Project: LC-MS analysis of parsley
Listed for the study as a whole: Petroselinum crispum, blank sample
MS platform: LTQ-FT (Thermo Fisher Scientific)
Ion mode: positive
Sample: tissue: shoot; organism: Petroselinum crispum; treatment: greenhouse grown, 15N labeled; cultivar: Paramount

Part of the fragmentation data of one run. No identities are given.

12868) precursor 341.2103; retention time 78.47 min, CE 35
moz 121.0074 h 2, moz 135.0920 h 3, moz 149.0667 h 39, moz 151.1043 h 2, moz 177.0485 h 8
moz 189.0843 h 3, moz 191.0451 h 11, moz 217.2017 h 9, moz 233.1394 h 3, moz 241.2222 h 2
moz 243.1031 h 35, moz 245.1296 h 2, moz 247.2980 h 4, moz 257.1913 h 3, moz 259.1977 h 2
moz 267.2477 h 4, moz 283.2225 h 3, moz 285.1874 h 7, moz 299.1649 h 4, moz 305.2262 h 2
moz 313.3297 h 2, moz 323.2144 h 100

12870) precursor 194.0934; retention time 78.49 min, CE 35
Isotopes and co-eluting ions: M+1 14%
moz 102.9388 h 4, moz 116.9692 h 11, moz 131.0126 h 9, moz 131.9984 h 9, moz 132.9750 h 17
moz 133.9797 h 44, moz 135.0673 h 16, moz 138.0195 h 11, moz 145.0954 h 16, moz 147.0323 h 8
moz 148.0215 h 32, moz 152.1064 h 5, moz 161.0535 h 6, moz 162.0074 h 34, moz 163.0069 h 46
moz 163.9863 h 100, moz 165.0144 h 17, moz 165.9571 h 66, moz 176.0180 h 4, moz 176.9776 h 4
moz 178.0399 h 9, moz 179.9967 h 95

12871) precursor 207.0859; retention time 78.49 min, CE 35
moz 94.9601 h 3, moz 121.1174 h 4, moz 135.1763 h 5, moz 136.8754 h 3, moz 145.0378 h 6
moz 146.9706 h 13, moz 149.1053 h 16, moz 150.9613 h 5, moz 159.1818 h 4, moz 163.1075 h 26
moz 171.1372 h 3, moz 174.9857 h 20, moz 176.1235 h 100, moz 177.1018 h 20, moz 178.9837 h 33
moz 188.9926 h 67, moz 190.9856 h 12, moz 192.0580 h 43, moz 193.0467 h 13, moz 197.7677 h 58
moz 199.0082 h 10, moz 200.1749 h 7

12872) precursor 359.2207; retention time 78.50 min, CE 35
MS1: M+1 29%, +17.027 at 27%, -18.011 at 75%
moz 175.0250 h 3, moz 221.2158 h 2, moz 315.2666 h 6, moz 324.2174 h 3, moz 341.4072 h 100
moz 342.3940 h 35

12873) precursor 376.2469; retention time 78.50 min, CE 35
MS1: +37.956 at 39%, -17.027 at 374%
moz 169.1356 h 63, moz 171.0949 h 52, moz 181.0503 h 50, moz 196.2336 h 43, moz 220.9294 h 47
moz 237.7441 h 67, moz 245.0037 h 64, moz 260.1413 h 52, moz 304.2091 h 34, moz 317.1790 h 54
moz 319.2201 h 84, moz 321.3318 h 56, moz 332.3590 h 55, moz 333.3560 h 43, moz 340.2495 h 48
moz 341.2322 h 35, moz 344.3656 h 90, moz 345.3445 h 58, moz 349.2511 h 52, moz 357.3880 h 44
moz 359.2373 h 74, moz 367.1428 h 100

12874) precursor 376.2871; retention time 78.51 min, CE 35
moz 144.1174 h 7, moz 146.0857 h 7, moz 194.2043 h 11, moz 200.9908 h 21, moz 230.9263 h 9
moz 249.9728 h 7, moz 262.9371 h 17, moz 264.2806 h 22, moz 282.9741 h 15, moz 284.9480 h 11
moz 287.9770 h 15, moz 298.0724 h 8, moz 319.2639 h 20, moz 320.2418 h 19, moz 327.0229 h 8
moz 330.1296 h 10, moz 331.1343 h 28, moz 340.6916 h 15, moz 344.9159 h 8, moz 349.1778 h 19
moz 358.2032 h 100, moz 359.1240 h 37

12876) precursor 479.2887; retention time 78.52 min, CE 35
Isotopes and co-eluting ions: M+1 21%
moz 337.2972 h 100, moz 461.1604 h 4

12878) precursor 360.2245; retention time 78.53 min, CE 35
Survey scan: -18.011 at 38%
moz 107.0490 h 2, moz 161.0812 h 2, moz 260.0284 h 8, moz 303.0504 h 3, moz 315.2753 h 9
moz 324.1866 h 6, moz 341.4222 h 100, moz 342.2011 h 39, moz 343.2249 h 2

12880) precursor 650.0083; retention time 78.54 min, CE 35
moz 206.1570 h 9, moz 269.2678 h 16, moz 271.1227 h 23, moz 321.2329 h 8, moz 343.3564 h 11
moz 369.0513 h 15, moz 393.3298 h 8, moz 402.0894 h 14, moz 419.0089 h 14, moz 487.3067 h 44
moz 528.8140 h 11, moz 530.2737 h 10, moz 543.3295 h 22, moz 545.0754 h 8, moz 546.5607 h 11
moz 549.4483 h 13, moz 567.3422 h 36, moz 575.4293 h 20, moz 593.0862 h 13, moz 604.8670 h 13
moz 619.2980 h 18, moz 631.4355 h 100

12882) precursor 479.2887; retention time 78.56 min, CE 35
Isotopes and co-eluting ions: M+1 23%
moz 337.2829 h 100, moz 461.1066 h 5

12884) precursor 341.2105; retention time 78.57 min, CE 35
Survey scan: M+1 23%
moz 149.0624 h 37, moz 150.1090 h 29, moz 151.0815 h 3, moz 177.1047 h 6, moz 178.0844 h 6
moz 191.1101 h 8, moz 192.1207 h 7, moz 203.1290 h 2, moz 215.1421 h 3, moz 216.2276 h 3
moz 217.1291 h 6, moz 218.0959 h 6, moz 243.1822 h 40, moz 244.1638 h 52, moz 258.2289 h 3
moz 267.2751 h 5, moz 268.1705 h 5, moz 282.1689 h 6, moz 285.1621 h 4, moz 286.1198 h 7
moz 323.2340 h 32, moz 324.1796 h 100

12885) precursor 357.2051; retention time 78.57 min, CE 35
moz 151.1729 h 2, moz 163.1101 h 2, moz 185.1828 h 4, moz 194.1114 h 2, moz 229.1611 h 3
moz 241.0265 h 2, moz 245.1449 h 5, moz 255.0987 h 2, moz 257.1361 h 7, moz 293.3243 h 2
moz 299.1854 h 3, moz 311.2722 h 3, moz 313.3052 h 2, moz 324.1322 h 3, moz 325.3587 h 16
moz 326.9120 h 2, moz 329.3005 h 5, moz 338.3395 h 38, moz 339.2914 h 100, moz 342.0932 h 3

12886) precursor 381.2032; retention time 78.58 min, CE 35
moz 147.1124 h 3, moz 177.0442 h 3, moz 190.0537 h 4, moz 195.1185 h 3, moz 203.1394 h 3
moz 208.9449 h 3, moz 233.2287 h 3, moz 238.8481 h 2, moz 245.0912 h 22, moz 263.1812 h 3
moz 271.2617 h 3, moz 290.3319 h 5, moz 293.0972 h 7, moz 297.1973 h 5, moz 298.2256 h 9
moz 307.0553 h 6, moz 321.2267 h 8, moz 323.2886 h 17, moz 324.9379 h 3, moz 335.0359 h 4
moz 351.3476 h 3, moz 363.3336 h 100

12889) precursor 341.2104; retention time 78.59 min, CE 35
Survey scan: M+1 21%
moz 148.9908 h 50, moz 150.0145 h 33, moz 174.9820 h 7, moz 177.0822 h 12, moz 178.1158 h 6
moz 191.0832 h 13, moz 192.0726 h 10, moz 203.1451 h 4, moz 217.1726 h 8, moz 218.2183 h 8
moz 241.1356 h 4, moz 243.0438 h 79, moz 244.1223 h 77, moz 257.2109 h 4, moz 267.1045 h 5
moz 268.1555 h 6, moz 282.2217 h 7, moz 285.2010 h 7, moz 286.2299 h 10, moz 314.3378 h 9
moz 323.3824 h 62, moz 324.2615 h 100

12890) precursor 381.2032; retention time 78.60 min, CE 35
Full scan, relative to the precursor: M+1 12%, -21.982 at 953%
moz 149.0588 h 4, moz 179.1903 h 3, moz 190.9068 h 4, moz 209.1447 h 4, moz 237.1604 h 7
moz 244.2938 h 4, moz 245.2243 h 22, moz 256.8742 h 6, moz 265.2399 h 4, moz 277.2593 h 6
moz 281.2847 h 3, moz 293.2749 h 3, moz 297.1938 h 7, moz 298.1219 h 3, moz 307.2119 h 4
moz 318.8256 h 4, moz 321.1669 h 8, moz 323.2458 h 18, moz 335.1088 h 10, moz 353.3810 h 4
moz 363.2149 h 100, moz 372.1032 h 4

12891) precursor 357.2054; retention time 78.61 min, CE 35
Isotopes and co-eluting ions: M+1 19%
moz 151.0737 h 3, moz 177.0533 h 3, moz 187.0117 h 3, moz 191.0386 h 5, moz 199.1135 h 2
moz 207.0403 h 2, moz 225.0193 h 9, moz 227.1254 h 3, moz 241.0510 h 4, moz 255.2566 h 2
moz 257.1182 h 8, moz 259.1714 h 2, moz 261.0345 h 2, moz 269.1382 h 8, moz 283.2206 h 11
moz 299.3685 h 3, moz 315.2995 h 3, moz 321.6516 h 2, moz 325.3123 h 4, moz 339.4048 h 100
moz 341.9662 h 2, moz 343.0366 h 5

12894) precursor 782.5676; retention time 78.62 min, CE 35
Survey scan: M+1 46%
moz 352.3832 h 12, moz 373.1725 h 14, moz 383.1737 h 13, moz 417.2919 h 14, moz 428.0568 h 17
moz 443.2048 h 15, moz 478.3325 h 16, moz 480.8029 h 32, moz 502.5221 h 69, moz 504.1040 h 15
moz 520.3624 h 100, moz 542.1524 h 20, moz 553.2888 h 14, moz 599.4510 h 15, moz 610.7682 h 17
moz 706.0793 h 18, moz 722.4171 h 24, moz 724.2123 h 32, moz 728.7788 h 15, moz 738.3646 h 43
moz 739.8106 h 31, moz 764.4327 h 68

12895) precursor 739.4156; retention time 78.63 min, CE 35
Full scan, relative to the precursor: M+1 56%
moz 288.1382 h 15, moz 291.0507 h 20, moz 299.2022 h 32, moz 381.1479 h 20, moz 423.3694 h 21
moz 455.3293 h 43, moz 485.4567 h 16, moz 499.3139 h 15, moz 513.6273 h 14, moz 514.8220 h 28
moz 523.6746 h 15, moz 531.5219 h 40, moz 539.2205 h 25, moz 555.4519 h 37, moz 577.4458 h 25
moz 595.2701 h 23, moz 602.9243 h 14, moz 607.0533 h 26, moz 665.5053 h 42, moz 679.5331 h 13
moz 689.4468 h 14, moz 721.3318 h 100

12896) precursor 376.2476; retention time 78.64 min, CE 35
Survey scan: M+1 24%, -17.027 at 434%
moz 134.9608 h 25, moz 142.9225 h 14, moz 165.1160 h 10, moz 185.1528 h 20, moz 197.1117 h 12
moz 204.8719 h 15, moz 247.2827 h 19, moz 287.3135 h 19, moz 299.0678 h 22, moz 304.9699 h 10
moz 309.0829 h 37, moz 310.1196 h 10, moz 315.3040 h 18, moz 317.3727 h 44, moz 319.1891 h 94
moz 331.3464 h 18, moz 341.1766 h 95, moz 349.1720 h 38, moz 357.8673 h 19, moz 359.1848 h 100
moz 360.2419 h 46, moz 368.2522 h 15

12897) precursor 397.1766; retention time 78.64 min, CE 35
moz 164.1488 h 3, moz 175.1140 h 3, moz 207.0103 h 3, moz 209.1090 h 4, moz 225.1137 h 4
moz 230.2030 h 4, moz 236.8123 h 5, moz 245.0558 h 6, moz 249.1374 h 4, moz 257.2069 h 4
moz 261.2481 h 4, moz 267.1593 h 5, moz 325.2117 h 4, moz 326.0010 h 3, moz 329.0340 h 4
moz 338.8425 h 4, moz 353.4073 h 3, moz 356.0851 h 4, moz 378.3521 h 13, moz 379.2581 h 100
moz 380.1232 h 3, moz 388.2309 h 5

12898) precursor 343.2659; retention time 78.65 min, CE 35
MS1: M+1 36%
moz 149.0427 h 4, moz 150.0125 h 6, moz 151.0822 h 2, moz 243.2852 h 3, moz 244.1818 h 4
moz 245.1979 h 7, moz 307.3395 h 4, moz 314.3815 h 2, moz 325.2205 h 100

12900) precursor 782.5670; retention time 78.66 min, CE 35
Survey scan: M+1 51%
moz 306.3320 h 26, moz 372.3094 h 29, moz 394.1716 h 21, moz 424.1746 h 20, moz 455.8530 h 27
moz 464.8917 h 28, moz 480.4266 h 30, moz 492.5909 h 21, moz 502.3671 h 94, moz 520.2238 h 23
moz 542.3215 h 20, moz 550.3279 h 33, moz 573.1085 h 20, moz 574.6754 h 27, moz 603.3345 h 21
moz 623.2183 h 18, moz 626.2675 h 45, moz 644.3402 h 19, moz 708.3618 h 33, moz 722.6426 h 22
moz 764.1835 h 100, moz 765.3470 h 27

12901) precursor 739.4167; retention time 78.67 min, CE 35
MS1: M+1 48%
moz 271.0379 h 100, moz 339.3690 h 34, moz 375.4411 h 36, moz 381.4019 h 54, moz 413.3328 h 32
moz 462.8705 h 44, moz 475.0887 h 51, moz 492.2026 h 45, moz 493.4569 h 59, moz 509.0854 h 33
moz 539.2773 h 37, moz 545.4489 h 32, moz 551.3652 h 62, moz 577.2538 h 31, moz 607.3138 h 96
moz 618.5112 h 31, moz 621.6363 h 29, moz 637.2181 h 40, moz 681.7944 h 69, moz 695.3786 h 40
moz 720.3537 h 57, moz 721.4692 h 69

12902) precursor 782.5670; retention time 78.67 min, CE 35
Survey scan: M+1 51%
moz 235.0997 h 30, moz 303.1730 h 31, moz 319.1369 h 26, moz 383.3312 h 57, moz 427.2786 h 26
moz 477.3978 h 28, moz 502.4708 h 34, moz 519.0766 h 69, moz 521.0716 h 67, moz 562.9328 h 46
moz 566.5716 h 33, moz 589.6433 h 29, moz 603.2122 h 26, moz 650.9904 h 100, moz 697.3105 h 30
moz 699.5678 h 35, moz 725.3753 h 45, moz 737.6795 h 74, moz 747.6028 h 45, moz 751.0225 h 24
moz 764.4358 h 69, moz 765.1686 h 49

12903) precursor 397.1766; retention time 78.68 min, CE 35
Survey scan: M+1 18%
moz 165.0143 h 3, moz 207.1509 h 2, moz 209.2326 h 5, moz 225.1898 h 5, moz 251.1766 h 2
moz 261.0280 h 4, moz 267.2815 h 5, moz 277.0639 h 9, moz 281.2759 h 3, moz 309.2176 h 6
moz 315.2925 h 2, moz 323.1767 h 6, moz 335.3023 h 5, moz 337.0624 h 12, moz 339.2074 h 12
moz 351.3145 h 12, moz 353.4223 h 3, moz 355.0700 h 10, moz 368.2974 h 2, moz 378.4481 h 27
moz 379.2374 h 100, moz 380.2781 h 2

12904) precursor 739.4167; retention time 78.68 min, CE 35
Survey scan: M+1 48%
moz 229.1068 h 27, moz 255.0459 h 33, moz 363.2770 h 53, moz 381.1682 h 56, moz 413.1279 h 71
moz 437.3837 h 31, moz 493.4746 h 27, moz 535.6252 h 76, moz 567.4166 h 29, moz 572.2767 h 33
moz 590.1389 h 49, moz 596.9149 h 27, moz 606.3721 h 41, moz 623.2790 h 29, moz 644.8805 h 33
moz 652.1813 h 48, moz 662.3582 h 23, moz 666.6195 h 27, moz 680.0594 h 23, moz 703.9938 h 40
moz 722.0562 h 71, moz 723.0778 h 100

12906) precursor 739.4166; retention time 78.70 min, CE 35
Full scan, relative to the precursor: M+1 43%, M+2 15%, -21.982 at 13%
moz 325.0838 h 29, moz 364.3137 h 44, moz 375.3141 h 30, moz 378.2987 h 49, moz 381.2019 h 53
moz 434.3531 h 90, moz 450.4049 h 29, moz 497.4027 h 57, moz 501.2928 h 37, moz 514.4114 h 63
moz 560.3182 h 62, moz 571.4205 h 29, moz 579.5766 h 66, moz 615.5884 h 40, moz 648.1573 h 60
moz 650.7509 h 29, moz 667.4730 h 39, moz 680.3618 h 80, moz 681.9406 h 59, moz 695.6636 h 47
moz 708.1766 h 33, moz 722.3072 h 100

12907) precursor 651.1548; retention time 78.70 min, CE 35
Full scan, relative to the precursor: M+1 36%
moz 271.0296 h 100, moz 403.1175 h 3, moz 433.0712 h 5, moz 475.1332 h 4, moz 519.0374 h 56
moz 565.0815 h 6

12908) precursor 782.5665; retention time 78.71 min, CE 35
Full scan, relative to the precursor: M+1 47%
moz 284.1214 h 31, moz 395.2519 h 40, moz 403.2755 h 33, moz 411.3987 h 65, moz 413.0214 h 27
moz 421.1373 h 28, moz 425.0644 h 43, moz 437.3157 h 31, moz 451.1774 h 44, moz 463.0848 h 22
moz 465.3309 h 27, moz 516.8853 h 39, moz 548.3786 h 27, moz 610.6563 h 23, moz 619.3196 h 31
moz 621.2469 h 44, moz 651.0917 h 79, moz 705.3013 h 23, moz 747.2285 h 32, moz 753.0247 h 35
moz 765.1583 h 85, moz 765.8373 h 100

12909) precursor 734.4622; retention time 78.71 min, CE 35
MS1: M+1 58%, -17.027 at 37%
moz 333.1982 h 65, moz 369.1742 h 54, moz 400.2053 h 29, moz 411.2112 h 39, moz 423.2514 h 29
moz 454.2613 h 29, moz 459.4888 h 28, moz 476.4844 h 32, moz 491.1065 h 33, moz 516.4304 h 37
moz 521.4481 h 56, moz 543.5617 h 68, moz 554.3292 h 80, moz 575.5738 h 45, moz 622.4673 h 33
moz 652.4209 h 33, moz 663.3788 h 73, moz 674.4949 h 29, moz 681.1409 h 31, moz 699.1956 h 30
moz 707.1179 h 41, moz 716.4470 h 100

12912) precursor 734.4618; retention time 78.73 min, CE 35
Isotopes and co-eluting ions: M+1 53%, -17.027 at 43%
moz 255.0309 h 52, moz 299.1291 h 29, moz 309.0144 h 29, moz 315.1821 h 44, moz 345.3512 h 60
moz 356.9868 h 29, moz 413.1326 h 36, moz 485.0381 h 57, moz 490.2593 h 33, moz 522.6381 h 46
moz 542.3681 h 37, moz 548.1046 h 31, moz 566.5817 h 45, moz 611.2911 h 30, moz 622.7097 h 32
moz 647.3341 h 52, moz 650.4633 h 56, moz 698.7808 h 33, moz 699.3842 h 32, moz 700.7411 h 46
moz 715.6231 h 100, moz 716.3145 h 43

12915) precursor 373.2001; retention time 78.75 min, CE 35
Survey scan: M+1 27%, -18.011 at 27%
moz 171.0668 h 7, moz 201.0450 h 4, moz 215.2556 h 7, moz 221.0723 h 11, moz 223.8641 h 5
moz 227.1607 h 5, moz 229.0845 h 4, moz 241.1280 h 4, moz 255.1015 h 11, moz 256.1331 h 5
moz 283.2957 h 100, moz 285.0439 h 10, moz 299.2904 h 4, moz 311.2396 h 8, moz 315.2552 h 4
moz 327.3865 h 7, moz 329.2778 h 9, moz 331.2214 h 6, moz 354.2608 h 26, moz 355.3076 h 90
moz 358.2644 h 5, moz 364.0543 h 22

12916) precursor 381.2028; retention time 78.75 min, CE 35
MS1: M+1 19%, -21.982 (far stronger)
moz 124.0666 h 4, moz 163.9497 h 3, moz 166.9383 h 4, moz 178.0871 h 5, moz 183.1604 h 7
moz 210.9780 h 5, moz 230.2193 h 4, moz 232.2235 h 9, moz 243.0424 h 4, moz 245.2191 h 19
moz 246.1692 h 38, moz 255.2760 h 4, moz 314.0842 h 3, moz 324.2829 h 8, moz 336.3821 h 3
moz 338.2264 h 12, moz 340.1572 h 5, moz 341.2555 h 8, moz 363.2721 h 28, moz 364.2422 h 100
moz 365.3274 h 5, moz 367.0171 h 9

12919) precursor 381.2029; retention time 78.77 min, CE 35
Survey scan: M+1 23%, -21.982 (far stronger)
moz 109.1077 h 6, moz 129.9380 h 6, moz 175.9711 h 6, moz 190.0671 h 8, moz 224.2182 h 5
moz 239.1165 h 7, moz 243.1763 h 6, moz 245.1059 h 21, moz 246.2392 h 37, moz 252.2899 h 10
moz 255.2531 h 6, moz 279.2662 h 6, moz 301.2102 h 10, moz 324.0338 h 8, moz 336.1089 h 8
moz 340.2040 h 6, moz 346.4211 h 15, moz 353.3195 h 8, moz 358.9614 h 9, moz 363.4147 h 54
moz 364.3710 h 100, moz 365.2177 h 8

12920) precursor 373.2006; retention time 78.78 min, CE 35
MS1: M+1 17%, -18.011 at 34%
moz 136.8920 h 13, moz 203.0156 h 20, moz 233.0811 h 22, moz 238.8317 h 11, moz 250.9335 h 12
moz 260.9095 h 9, moz 270.8699 h 8, moz 277.1038 h 19, moz 281.1619 h 8, moz 298.9477 h 8
moz 300.1909 h 21, moz 301.1700 h 20, moz 311.7581 h 33, moz 327.2978 h 16, moz 328.8579 h 11
moz 331.2302 h 22, moz 345.1383 h 15, moz 354.4349 h 57, moz 355.2997 h 100, moz 356.1250 h 48
moz 363.9890 h 63

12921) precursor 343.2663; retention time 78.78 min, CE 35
moz 148.9701 h 8, moz 150.0432 h 9, moz 151.1091 h 5, moz 193.0329 h 4, moz 243.1328 h 3
moz 244.1242 h 8, moz 245.1272 h 13, moz 283.2927 h 3, moz 287.1638 h 3, moz 307.2852 h 3
moz 314.3751 h 2, moz 325.1884 h 100

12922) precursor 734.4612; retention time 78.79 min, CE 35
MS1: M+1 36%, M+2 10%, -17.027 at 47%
moz 270.9290 h 16, moz 311.1307 h 17, moz 353.2142 h 17, moz 454.1915 h 30, moz 479.2798 h 19
moz 485.3672 h 20, moz 491.3575 h 54, moz 507.0512 h 29, moz 517.2199 h 27, moz 536.7607 h 16
moz 559.1350 h 19, moz 569.1937 h 21, moz 585.6802 h 35, moz 617.4616 h 28, moz 635.8058 h 30
moz 647.4022 h 17, moz 657.6364 h 20, moz 677.5096 h 26, moz 689.5440 h 30, moz 705.3134 h 17
moz 717.4804 h 100, moz 726.1801 h 28

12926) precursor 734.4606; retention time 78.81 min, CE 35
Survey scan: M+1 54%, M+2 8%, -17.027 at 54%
moz 271.1302 h 39, moz 391.3907 h 20, moz 399.0837 h 46, moz 403.1923 h 18, moz 435.3914 h 19
moz 485.2468 h 20, moz 491.2256 h 29, moz 519.2377 h 36, moz 530.8052 h 21, moz 547.5411 h 18
moz 555.8437 h 53, moz 559.3974 h 21, moz 603.0966 h 27, moz 629.6760 h 23, moz 660.8840 h 19
moz 661.6100 h 32, moz 663.6087 h 23, moz 674.7144 h 19, moz 675.6152 h 16, moz 708.0390 h 32
moz 717.2974 h 100, moz 720.0773 h 23

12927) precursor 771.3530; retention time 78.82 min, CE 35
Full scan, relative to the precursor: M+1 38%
moz 297.2691 h 2, moz 394.3435 h 12, moz 395.2334 h 70, moz 396.2086 h 3, moz 397.3378 h 3
moz 411.9244 h 21, moz 413.1465 h 100, moz 414.1836 h 3, moz 609.1401 h 5, moz 609.7506 h 3
moz 687.2822 h 2, moz 735.2363 h 9, moz 753.1628 h 15

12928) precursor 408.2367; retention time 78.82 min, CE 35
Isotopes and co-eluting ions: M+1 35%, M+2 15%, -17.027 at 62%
moz 138.0507 h 2, moz 173.2030 h 3, moz 217.0821 h 3, moz 237.1937 h 5, moz 251.1672 h 5
moz 260.2666 h 5, moz 267.9595 h 3, moz 274.0187 h 5, moz 275.3239 h 3, moz 282.1428 h 3
moz 314.0789 h 3, moz 332.4003 h 8, moz 347.0764 h 3, moz 348.3215 h 3, moz 349.3526 h 3
moz 350.1296 h 7, moz 362.9402 h 4, moz 366.0898 h 3, moz 372.8254 h 14, moz 380.3666 h 5
moz 390.4153 h 100, moz 391.3651 h 3

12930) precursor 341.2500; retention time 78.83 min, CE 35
moz 125.1084 h 5, moz 149.0219 h 100, moz 150.9775 h 4, moz 174.9478 h 4, moz 177.0703 h 18
moz 191.1288 h 25, moz 201.1369 h 3, moz 203.1124 h 3, moz 205.2061 h 2, moz 215.1533 h 3
moz 217.0832 h 15, moz 233.0848 h 7, moz 241.2191 h 6, moz 243.1103 h 98, moz 257.1246 h 6
moz 259.1112 h 3, moz 267.2155 h 9, moz 281.2101 h 6, moz 283.2280 h 4, moz 285.2053 h 14
moz 313.1893 h 3, moz 323.1808 h 90

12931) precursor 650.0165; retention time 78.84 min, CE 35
moz 232.9305 h 27, moz 255.2417 h 21, moz 271.0680 h 61, moz 330.0543 h 22, moz 362.1510 h 27
moz 377.2741 h 22, moz 379.3787 h 25, moz 393.1431 h 18, moz 433.2200 h 21, moz 460.9807 h 25
moz 540.7087 h 22, moz 543.3423 h 20, moz 561.5596 h 21, moz 575.2306 h 17, moz 589.2941 h 28
moz 591.2684 h 30, moz 605.1724 h 19, moz 613.4506 h 38, moz 617.2049 h 66, moz 622.7263 h 18
moz 631.4850 h 100, moz 632.4923 h 42

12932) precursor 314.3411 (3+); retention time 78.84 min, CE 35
moz 286.3585 h 4, moz 296.3372 h 100, moz 297.0725 h 3

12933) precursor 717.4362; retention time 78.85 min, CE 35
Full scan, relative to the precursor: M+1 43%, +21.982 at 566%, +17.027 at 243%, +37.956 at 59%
moz 255.2792 h 11, moz 267.0580 h 21, moz 287.1267 h 29, moz 375.4415 h 18, moz 398.8029 h 31
moz 429.3152 h 26, moz 454.5095 h 20, moz 468.9888 h 13, moz 471.5756 h 17, moz 529.3326 h 39
moz 561.5955 h 14, moz 573.6943 h 22, moz 583.4359 h 16, moz 587.0252 h 20, moz 603.1591 h 15
moz 615.5452 h 18, moz 648.1508 h 22, moz 656.7189 h 12, moz 657.3693 h 21, moz 673.1812 h 38
moz 687.4620 h 15, moz 699.1646 h 100

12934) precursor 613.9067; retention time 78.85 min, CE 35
moz 253.1759 h 43, moz 285.1533 h 22, moz 298.0681 h 29, moz 307.2152 h 29, moz 327.0933 h 21
moz 340.8649 h 21, moz 351.0042 h 22, moz 358.3074 h 25, moz 367.3904 h 41, moz 394.3503 h 21
moz 395.1022 h 34, moz 455.2891 h 21, moz 471.2337 h 33, moz 483.2339 h 31, moz 490.0648 h 21
moz 513.4633 h 36, moz 518.1305 h 24, moz 525.4045 h 21, moz 553.2420 h 50, moz 594.7829 h 42
moz 595.4229 h 100, moz 596.1668 h 59

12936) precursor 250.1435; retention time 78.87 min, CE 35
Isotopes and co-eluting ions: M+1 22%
moz 115.0476 h 9, moz 133.8618 h 9, moz 135.1111 h 20, moz 136.1007 h 24, moz 151.0005 h 23
moz 173.9303 h 23, moz 180.0490 h 12, moz 180.8193 h 10, moz 186.0451 h 12, moz 187.0460 h 16
moz 188.1230 h 8, moz 191.1023 h 30, moz 203.9797 h 55, moz 206.2345 h 26, moz 208.1038 h 52
moz 209.7791 h 10, moz 213.9844 h 9, moz 217.1781 h 8, moz 221.9426 h 14, moz 232.0513 h 79
moz 234.9857 h 100, moz 236.1102 h 17

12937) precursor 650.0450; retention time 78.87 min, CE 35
moz 270.9554 h 58, moz 332.0465 h 24, moz 353.3865 h 52, moz 385.1544 h 25, moz 387.0016 h 24
moz 461.2751 h 29, moz 468.3495 h 26, moz 470.3591 h 30, moz 477.1668 h 32, moz 487.3688 h 43
moz 503.2731 h 28, moz 537.3913 h 29, moz 546.5962 h 22, moz 552.2293 h 25, moz 555.7606 h 22
moz 575.1345 h 27, moz 589.6077 h 43, moz 592.9837 h 36, moz 614.4568 h 40, moz 617.2882 h 73
moz 631.5706 h 100, moz 632.4061 h 62

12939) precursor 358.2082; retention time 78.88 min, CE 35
moz 105.9724 h 3, moz 314.3851 h 6, moz 340.3791 h 100

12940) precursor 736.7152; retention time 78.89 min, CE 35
moz 271.1924 h 65, moz 282.3038 h 22, moz 379.1913 h 36, moz 389.7083 h 21, moz 403.0825 h 43
moz 413.1775 h 38, moz 476.4639 h 37, moz 487.3194 h 89, moz 491.4052 h 54, moz 517.4355 h 68
moz 519.1429 h 44, moz 553.0996 h 37, moz 576.3592 h 47, moz 583.2596 h 26, moz 605.2131 h 53
moz 648.8906 h 58, moz 656.0375 h 32, moz 683.5601 h 34, moz 690.6303 h 42, moz 693.5423 h 100
moz 718.4208 h 39, moz 719.0396 h 51

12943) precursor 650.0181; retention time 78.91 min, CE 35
moz 271.2634 h 26, moz 322.0609 h 17, moz 330.1866 h 13, moz 381.3970 h 15, moz 387.0180 h 19
moz 417.4035 h 20, moz 419.6627 h 19, moz 457.4883 h 12, moz 475.2665 h 21, moz 487.1998 h 14
moz 519.2952 h 14, moz 543.3344 h 14, moz 559.3760 h 20, moz 561.0275 h 27, moz 576.3095 h 16
moz 588.8791 h 22, moz 589.6585 h 22, moz 590.5022 h 35, moz 603.3272 h 24, moz 614.5240 h 18
moz 631.3098 h 100, moz 632.3491 h 29

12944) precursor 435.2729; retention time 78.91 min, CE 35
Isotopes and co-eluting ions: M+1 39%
moz 147.1108 h 13, moz 165.1450 h 5, moz 179.0872 h 3, moz 196.8894 h 3, moz 217.1989 h 13
moz 235.2505 h 23, moz 253.1983 h 71, moz 271.1485 h 100, moz 300.9918 h 4, moz 313.7835 h 5
moz 335.2960 h 6, moz 351.1901 h 8, moz 353.9212 h 4, moz 373.3593 h 3, moz 375.2790 h 3
moz 377.1761 h 10, moz 389.1373 h 6, moz 391.7464 h 4, moz 393.4741 h 3, moz 397.2733 h 3
moz 399.1076 h 7, moz 417.0853 h 81

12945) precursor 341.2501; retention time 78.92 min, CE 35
moz 125.0573 h 4, moz 148.9794 h 94, moz 151.0911 h 4, moz 175.0696 h 4, moz 177.0382 h 20
moz 191.0553 h 28, moz 201.1255 h 4, moz 203.0519 h 4, moz 205.1479 h 3, moz 215.1104 h 4
moz 217.0458 h 15, moz 233.0769 h 7, moz 241.0788 h 5, moz 243.1089 h 95, moz 257.0983 h 6
moz 259.2211 h 3, moz 267.1319 h 7, moz 281.1573 h 7, moz 283.2548 h 3, moz 285.1187 h 12
moz 313.1569 h 3, moz 323.1727 h 100

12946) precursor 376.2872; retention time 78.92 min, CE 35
moz 134.9143 h 22, moz 138.0948 h 35, moz 162.2008 h 47, moz 168.9670 h 29, moz 204.1709 h 20
moz 222.0164 h 21, moz 227.0592 h 27, moz 250.0732 h 49, moz 264.0748 h 52, moz 288.1505 h 70
moz 295.2806 h 52, moz 300.1793 h 26, moz 317.3862 h 30, moz 318.2599 h 30, moz 327.3598 h 22
moz 330.3060 h 100, moz 331.1721 h 32, moz 333.2220 h 31, moz 349.1115 h 76, moz 359.4069 h 76
moz 367.3996 h 95, moz 376.2928 h 33

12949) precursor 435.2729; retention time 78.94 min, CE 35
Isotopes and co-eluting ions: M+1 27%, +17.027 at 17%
moz 146.8716 h 10, moz 164.8647 h 4, moz 182.9937 h 3, moz 193.0870 h 3, moz 197.0832 h 3
moz 217.2713 h 10, moz 235.2242 h 28, moz 253.0935 h 65, moz 266.7238 h 3, moz 271.0977 h 91
moz 276.9950 h 4, moz 297.3613 h 2, moz 307.2213 h 3, moz 331.3204 h 3, moz 347.2768 h 2
moz 350.9248 h 3, moz 375.2676 h 3, moz 377.2984 h 4, moz 389.2699 h 5, moz 398.8394 h 8
moz 416.4984 h 16, moz 417.1852 h 100

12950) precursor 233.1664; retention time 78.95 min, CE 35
moz 82.9175 h 4, moz 93.0095 h 3, moz 105.0421 h 13, moz 110.9258 h 100, moz 123.0558 h 29
moz 215.0661 h 4

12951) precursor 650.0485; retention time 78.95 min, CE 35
moz 225.1452 h 14, moz 271.1719 h 84, moz 284.3427 h 13, moz 303.2440 h 38, moz 311.3821 h 34
moz 341.1976 h 17, moz 401.1890 h 13, moz 409.4194 h 22, moz 463.4355 h 19, moz 518.1406 h 13
moz 533.4439 h 16, moz 535.5262 h 36, moz 541.5234 h 21, moz 559.8136 h 13, moz 561.5910 h 25
moz 578.5424 h 31, moz 590.5698 h 21, moz 591.4566 h 58, moz 592.4565 h 22, moz 617.4019 h 22
moz 631.4354 h 67, moz 632.5736 h 100

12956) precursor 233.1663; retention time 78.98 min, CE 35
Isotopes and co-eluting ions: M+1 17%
moz 82.8758 h 3, moz 92.9943 h 3, moz 105.0059 h 11, moz 110.9554 h 100, moz 122.9659 h 28
moz 215.0873 h 3

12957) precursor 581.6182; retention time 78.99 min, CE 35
moz 351.2489 h 8, moz 381.1013 h 8, moz 395.2787 h 17, moz 399.4159 h 9, moz 405.8279 h 12
moz 407.3912 h 9, moz 423.4700 h 9, moz 437.1918 h 19, moz 466.8735 h 12, moz 481.3192 h 11
moz 485.4344 h 15, moz 493.2563 h 31, moz 498.4656 h 14, moz 507.1555 h 9, moz 509.5873 h 8
moz 521.4847 h 31, moz 532.4601 h 9, moz 535.3670 h 24, moz 537.2386 h 17, moz 553.3913 h 11
moz 563.3194 h 100, moz 564.4073 h 27

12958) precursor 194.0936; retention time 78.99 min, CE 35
moz 102.0076 h 4, moz 115.9187 h 11, moz 118.9193 h 2, moz 129.9124 h 8, moz 130.9527 h 8
moz 132.1228 h 7, moz 132.9812 h 40, moz 134.0146 h 17, moz 143.9253 h 15, moz 146.9710 h 37
moz 151.0656 h 5, moz 161.0091 h 29, moz 162.0181 h 31, moz 163.0576 h 96, moz 164.9598 h 72
moz 175.0243 h 5, moz 177.1360 h 6, moz 179.0036 h 100

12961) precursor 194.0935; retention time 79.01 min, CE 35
moz 101.9453 h 3, moz 116.0503 h 11, moz 118.8885 h 3, moz 130.0887 h 7, moz 131.0388 h 8
moz 132.1444 h 6, moz 132.9905 h 43, moz 134.0144 h 18, moz 143.9521 h 16, moz 146.9160 h 35
moz 151.0060 h 4, moz 160.9207 h 27, moz 161.9866 h 33, moz 163.0315 h 100, moz 164.9271 h 72
moz 175.0389 h 4, moz 176.1257 h 2, moz 177.1677 h 5, moz 178.9948 h 99
